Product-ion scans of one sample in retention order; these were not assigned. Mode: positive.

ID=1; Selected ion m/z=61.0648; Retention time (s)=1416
Product m/z, RelativeIntensity
61.0397, 13
61.0648, 100
61.0841, 55

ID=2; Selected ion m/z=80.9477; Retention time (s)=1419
Product m/z, RelativeIntensity
53.0385, 10
65.9363, 8
65.9935, 31
79.0541, 66
80.9477, 100

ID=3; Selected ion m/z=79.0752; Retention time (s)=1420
Product m/z, RelativeIntensity
61.0107, 36
62.0184, 7
63.9977, 100

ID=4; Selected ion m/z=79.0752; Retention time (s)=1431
Product m/z, RelativeIntensity
61.0107, 35
62.0184, 9
63.9977, 100

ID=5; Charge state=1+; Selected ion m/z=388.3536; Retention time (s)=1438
Product m/z, RelativeIntensity
76.9397, 5
89.0597, 10
133.0857, 7
184.8891, 9
279.8483, 6
388.3541, 100

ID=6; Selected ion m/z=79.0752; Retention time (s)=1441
Product m/z, RelativeIntensity
61.0107, 33
62.0185, 7
62.9898, 4
63.9977, 100

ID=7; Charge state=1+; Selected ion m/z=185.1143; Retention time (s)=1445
Product m/z, RelativeIntensity
153.0884, 5
185.1146, 100

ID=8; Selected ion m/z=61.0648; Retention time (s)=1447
Product m/z, RelativeIntensity
61.0396, 12
61.0648, 100
61.0841, 68

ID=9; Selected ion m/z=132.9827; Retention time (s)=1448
Product m/z, RelativeIntensity
59.9303, 5
68.9821, 10
86.9926, 21
91.0239, 6
101.0081, 8
105.0032, 75
105.0698, 5
109.0345, 5
118.9672, 30
119.0188, 100
123.0136, 28
132.9826, 10

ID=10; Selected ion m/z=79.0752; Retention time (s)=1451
Product m/z, RelativeIntensity
61.0107, 36
62.0185, 9
63.9978, 100

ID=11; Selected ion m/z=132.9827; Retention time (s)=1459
Product m/z, RelativeIntensity
59.9303, 14
68.9820, 9
86.9925, 20
91.0239, 8
101.0081, 8
105.0031, 74
109.0345, 4
118.9671, 58
119.0187, 100
123.0136, 27
132.9828, 23

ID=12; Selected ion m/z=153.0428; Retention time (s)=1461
Product m/z, RelativeIntensity
88.9525, 4
104.9479, 59
106.9635, 100
118.9636, 23
120.9791, 62
122.9584, 23
124.9740, 12
134.9584, 11
136.9740, 13
138.9897, 8

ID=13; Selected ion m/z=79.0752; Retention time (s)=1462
Product m/z, RelativeIntensity
61.0107, 33
62.0185, 7
63.9977, 100

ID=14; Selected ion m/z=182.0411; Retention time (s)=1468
Product m/z, RelativeIntensity
84.9596, 100
85.9629, 33
102.9701, 24
103.9664, 6
103.9735, 8
116.9857, 11
117.9890, 6
120.9807, 12
121.9842, 4
134.9962, 17
135.9926, 9
135.9997, 12
149.0119, 4
150.0265, 5

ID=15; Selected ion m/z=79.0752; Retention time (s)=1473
Product m/z, RelativeIntensity
61.0107, 36
62.0185, 9
63.9977, 100

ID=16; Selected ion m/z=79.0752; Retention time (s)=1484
Product m/z, RelativeIntensity
61.0107, 40
62.0185, 8
63.9977, 100

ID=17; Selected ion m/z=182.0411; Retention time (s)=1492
Product m/z, RelativeIntensity
84.9596, 100
85.9629, 30
102.9701, 22
103.9664, 7
103.9734, 7
105.9630, 5
116.9857, 12
117.9890, 7
120.9807, 13
121.9769, 5
134.9962, 19
135.9926, 8
135.9998, 11
149.0118, 5

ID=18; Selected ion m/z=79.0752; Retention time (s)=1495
Product m/z, RelativeIntensity
61.0107, 35
62.0185, 7
62.9900, 4
63.9977, 100

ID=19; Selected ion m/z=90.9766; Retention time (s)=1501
Product m/z, RelativeIntensity
60.0258, 21
65.0386, 78
73.0840, 100
86.9833, 22

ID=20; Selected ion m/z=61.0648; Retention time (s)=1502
Product m/z, RelativeIntensity
61.0397, 14
61.0648, 100
61.0841, 16

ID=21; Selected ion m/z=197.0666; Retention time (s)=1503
Product m/z, RelativeIntensity
90.9475, 2
101.0789, 2
104.9632, 13
115.0947, 1
118.9788, 3
122.9736, 9
132.9026, 2
132.9580, 9
136.9893, 4
150.9686, 25
164.9842, 10
168.9795, 1
179.1064, 1
197.0670, 100

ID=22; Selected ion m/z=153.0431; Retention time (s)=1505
Product m/z, RelativeIntensity
56.9648, 27
70.9803, 11
88.9524, 17
88.9908, 9
104.9479, 50
106.9635, 89
111.0230, 13
118.9635, 20
120.9792, 52
122.9584, 21
124.9740, 12
125.0386, 100
134.9583, 9
136.9740, 11

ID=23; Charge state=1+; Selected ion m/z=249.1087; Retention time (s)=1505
Product m/z, RelativeIntensity
133.1011, 1
150.0671, 3
160.1247, 2
161.0958, 23
176.1189, 2
186.9927, 4
196.0103, 1
205.0031, 1
207.0180, 1
217.0025, 1
220.9056, 2
231.1740, 5
235.0136, 12
249.1091, 100

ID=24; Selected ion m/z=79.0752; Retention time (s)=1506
Product m/z, RelativeIntensity
61.0107, 31
62.0185, 8
63.9977, 100

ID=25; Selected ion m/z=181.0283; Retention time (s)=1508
Product m/z, RelativeIntensity
84.9595, 100
102.9701, 22
116.9857, 14
120.9806, 13
134.9962, 22
149.0119, 6
153.0068, 5

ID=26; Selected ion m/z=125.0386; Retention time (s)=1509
Product m/z, RelativeIntensity
93.0125, 5
96.0681, 11
97.0076, 12
108.9408, 16
110.9565, 9
111.0232, 94
122.9564, 5
125.0389, 100

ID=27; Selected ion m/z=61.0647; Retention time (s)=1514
Product m/z, RelativeIntensity
61.0397, 27
61.0648, 100
61.0841, 15

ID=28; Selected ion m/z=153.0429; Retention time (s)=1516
Product m/z, RelativeIntensity
56.9649, 37
70.9803, 14
88.9524, 14
88.9908, 13
104.9479, 51
106.9636, 91
111.0230, 27
118.9635, 17
120.9791, 52
122.9584, 22
124.9740, 12
125.0386, 100
136.9740, 11
139.0179, 12

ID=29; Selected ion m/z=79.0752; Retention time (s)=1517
Product m/z, RelativeIntensity
61.0106, 34
62.0185, 8
63.9977, 100

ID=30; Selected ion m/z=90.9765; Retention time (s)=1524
Product m/z, RelativeIntensity
65.0385, 36
71.0512, 5
73.0840, 100
74.0125, 4

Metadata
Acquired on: Q Exactive HF
Preparation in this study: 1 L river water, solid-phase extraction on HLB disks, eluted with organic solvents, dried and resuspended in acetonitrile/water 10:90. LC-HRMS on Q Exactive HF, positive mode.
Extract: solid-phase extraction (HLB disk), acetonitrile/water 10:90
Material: river surface water
Method: LC-HRMS Q Exactive HF, positive mode
Setting: river, Luxembourg monitoring
Title: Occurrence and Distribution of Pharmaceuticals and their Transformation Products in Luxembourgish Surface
